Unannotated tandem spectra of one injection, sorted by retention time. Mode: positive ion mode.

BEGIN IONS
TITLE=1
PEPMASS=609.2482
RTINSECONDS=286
133.0890 11
143.0823 9
171.1130 9
175.1194 9
227.1393 13
228.1420 10
236.1978 11
285.2405 23
291.1756 9
381.1843 14
529.2559 12
548.3872 9
567.3216 15
572.3063 11
606.2826 10
606.3392 10
607.4061 19
609.2510 100
END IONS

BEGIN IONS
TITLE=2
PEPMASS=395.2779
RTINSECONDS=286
81.0725 9
133.0992 11
149.1004 11
169.0978 9
177.1315 9
180.1166 9
192.1121 9
229.1422 10
245.1595 10
257.2095 28
273.1621 10
333.2419 20
336.1449 11
376.7029 9
393.1878 13
393.2622 100
393.2949 31
395.2770 78
END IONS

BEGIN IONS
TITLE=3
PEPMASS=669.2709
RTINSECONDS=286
89.0626 13
133.0825 14
164.0683 15
169.1019 15
170.0917 18
225.0948 12
227.1389 16
241.8210 12
489.2020 15
508.6157 12
529.2643 14
558.3322 12
609.2576 28
610.2524 24
666.3817 12
666.4306 17
667.3878 16
669.2725 100
END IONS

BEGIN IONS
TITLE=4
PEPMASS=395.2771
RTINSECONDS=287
110.1060 7
116.0588 8
155.0079 6
226.2157 7
228.9500 9
235.1696 6
243.1934 6
257.2055 18
263.1588 7
275.1289 14
335.0990 7
335.1495 9
337.1586 11
356.1838 7
359.2166 8
393.1956 10
393.2604 100
395.2767 64
END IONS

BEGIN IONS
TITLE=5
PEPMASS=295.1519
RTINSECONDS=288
83.0857 8
84.0818 7
93.0699 9
113.0589 9
141.0664 7
142.0335 7
153.1310 15
159.1192 9
169.0955 10
191.0275 13
195.1422 11
217.1622 8
234.1674 11
235.1280 11
236.1217 7
251.1964 8
273.1373 8
295.1516 100
END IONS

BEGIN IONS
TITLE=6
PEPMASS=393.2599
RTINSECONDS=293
94.0732 3
135.1158 5
143.0853 3
151.1167 7
161.1310 4
253.1409 4
265.1360 3
272.1501 2
275.1254 4
293.1777 3
327.2740 3
333.2327 4
334.2119 3
335.1458 4
338.2093 2
377.2870 3
391.2402 8
393.2619 100
END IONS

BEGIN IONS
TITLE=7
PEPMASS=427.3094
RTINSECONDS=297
171.1381 100
172.1420 12
409.2796 14
410.2833 4
END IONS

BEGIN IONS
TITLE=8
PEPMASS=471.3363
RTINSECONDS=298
89.0597 2
133.0862 2
171.1381 100
172.1414 12
453.3071 19
454.3084 4
469.2052 7
471.3354 4
END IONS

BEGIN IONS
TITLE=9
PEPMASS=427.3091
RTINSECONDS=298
171.1382 100
172.1410 12
409.2799 13
410.2861 6
427.3103 3
END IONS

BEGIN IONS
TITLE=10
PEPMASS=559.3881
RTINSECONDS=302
89.0602 5
133.0861 6
171.1380 100
172.1409 9
177.1125 2
541.3586 18
542.3629 6
559.3879 12
END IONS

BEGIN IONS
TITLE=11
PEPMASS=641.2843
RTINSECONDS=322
133.0881 11
143.0868 13
171.1190 9
177.1111 10
185.1517 11
199.1496 12
259.1667 10
289.1493 8
313.2787 12
327.2007 8
331.1967 10
521.2371 12
579.2742 22
580.2769 14
581.2506 20
582.2581 16
639.3017 100
641.2773 79
END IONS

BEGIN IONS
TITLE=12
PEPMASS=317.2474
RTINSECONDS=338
81.0351 13
81.0704 10
83.0515 7
93.0686 7
99.0813 12
119.0867 7
121.1016 7
135.0471 9
149.1341 8
153.1263 8
163.1118 7
163.1470 8
173.0969 7
199.1678 12
247.1721 6
282.2827 10
315.2359 11
317.2497 100
END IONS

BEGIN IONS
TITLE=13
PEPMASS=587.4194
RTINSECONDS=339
89.0598 4
133.0854 5
177.1114 3
199.1693 100
200.1739 12
569.3906 19
570.3931 6
587.4188 16
END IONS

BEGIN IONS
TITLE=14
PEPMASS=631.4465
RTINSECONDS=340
89.0597 4
133.0854 6
177.1142 3
199.1695 100
200.1729 14
331.2477 2
613.4158 21
614.4184 8
631.4465 33
END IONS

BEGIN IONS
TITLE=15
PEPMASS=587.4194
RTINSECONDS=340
89.0599 4
133.0861 5
177.1125 2
199.1694 100
200.1724 12
569.3898 15
570.3923 4
587.4197 11
END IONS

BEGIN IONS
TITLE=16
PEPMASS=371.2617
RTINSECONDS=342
109.1007 5
121.0644 100
122.0697 5
135.0816 9
147.0805 18
149.1342 6
159.0788 4
161.0962 11
173.0935 6
175.1110 5
201.1627 4
219.1730 9
237.1863 6
249.1898 7
335.2365 24
336.2363 3
353.2485 16
354.2481 6
END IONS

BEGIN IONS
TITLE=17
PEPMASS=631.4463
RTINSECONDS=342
89.0600 5
133.0865 6
177.1115 5
199.1701 100
200.1729 14
613.4170 13
614.4195 4
631.4445 18
END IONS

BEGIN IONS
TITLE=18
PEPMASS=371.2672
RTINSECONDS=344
121.0642 100
122.0681 4
135.0769 5
147.0789 16
159.0829 3
159.1147 3
161.0964 16
173.0990 4
175.1115 8
201.1314 3
201.1591 4
219.1715 4
237.1825 8
263.1972 4
335.2408 8
336.2377 4
353.2509 11
354.2585 4
END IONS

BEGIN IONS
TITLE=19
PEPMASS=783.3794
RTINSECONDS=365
89.0553 8
133.0884 7
175.1468 7
483.2708 8
541.3165 9
543.2957 9
603.3111 9
661.3437 10
663.3271 12
720.3773 7
721.3847 10
723.3680 15
724.3641 10
779.3876 17
780.3907 16
781.3982 94
781.4965 12
783.3748 100
END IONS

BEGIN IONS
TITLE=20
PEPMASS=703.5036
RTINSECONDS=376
89.0598 9
133.0860 11
177.1122 5
221.1380 2
227.2008 100
228.2042 15
507.2805 2
685.4733 9
686.4802 3
703.5031 21
END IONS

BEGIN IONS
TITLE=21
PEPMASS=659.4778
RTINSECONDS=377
89.0596 7
133.0857 9
177.1118 5
227.2007 100
228.2042 15
641.4472 13
642.4516 4
659.4783 19
END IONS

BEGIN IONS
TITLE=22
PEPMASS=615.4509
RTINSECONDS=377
89.0596 6
133.0859 6
177.1123 4
227.2006 100
228.2041 15
597.4211 11
598.4247 4
615.4503 12
END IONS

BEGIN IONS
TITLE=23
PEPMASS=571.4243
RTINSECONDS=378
89.0597 5
133.0860 5
177.1114 3
227.2008 100
228.2043 15
553.3947 17
554.3979 5
571.4246 11
END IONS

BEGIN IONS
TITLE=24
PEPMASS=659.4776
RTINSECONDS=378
89.0598 6
133.0857 7
177.1121 3
227.2009 100
228.2046 16
641.4485 10
642.4461 3
659.4780 15
END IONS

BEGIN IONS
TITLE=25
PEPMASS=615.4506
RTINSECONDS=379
89.0600 6
133.0856 6
177.1124 3
227.2009 100
228.2039 14
597.4214 14
598.4252 5
615.4516 16
END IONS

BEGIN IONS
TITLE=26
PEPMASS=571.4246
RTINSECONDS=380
89.0597 4
133.0860 5
177.1117 3
227.2008 100
228.2040 15
553.3945 17
554.3981 6
571.4235 10
END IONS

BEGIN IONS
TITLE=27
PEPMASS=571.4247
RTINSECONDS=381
89.0599 4
133.0858 4
177.1120 3
227.2010 100
228.2043 15
553.3956 17
554.3976 5
571.4242 10
END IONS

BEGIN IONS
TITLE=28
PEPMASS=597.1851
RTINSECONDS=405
117.0553 16
133.0878 24
227.2014 100
228.2009 13
253.2171 14
255.2283 27
467.1282 15
468.1273 16
469.1180 15
482.1459 30
483.1292 13
497.1667 11
569.1842 24
570.1915 15
571.1837 19
594.3373 39
595.3588 27
597.1855 84
END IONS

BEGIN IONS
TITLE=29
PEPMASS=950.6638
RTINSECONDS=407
89.0597 11
133.0846 8
177.1116 3
187.1501 2
255.2316 100
256.2351 14
257.2379 4
299.2513 2
597.1946 2
895.4724 2
933.6271 3
946.5582 3
949.0727 2
950.6630 62
END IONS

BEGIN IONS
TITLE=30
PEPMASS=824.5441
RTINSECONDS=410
255.2339 4
256.2345 4
257.2391 1
595.3288 3
820.5919 4
821.5775 1
824.5433 100
END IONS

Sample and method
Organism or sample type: Homo sapiens
Acquired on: maXis impact HD
Study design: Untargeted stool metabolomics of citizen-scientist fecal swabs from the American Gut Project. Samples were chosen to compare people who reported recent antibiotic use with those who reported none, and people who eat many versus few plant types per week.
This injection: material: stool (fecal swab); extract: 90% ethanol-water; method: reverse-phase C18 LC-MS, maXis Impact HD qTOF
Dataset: American Gut Phase 1 - Metabolomics
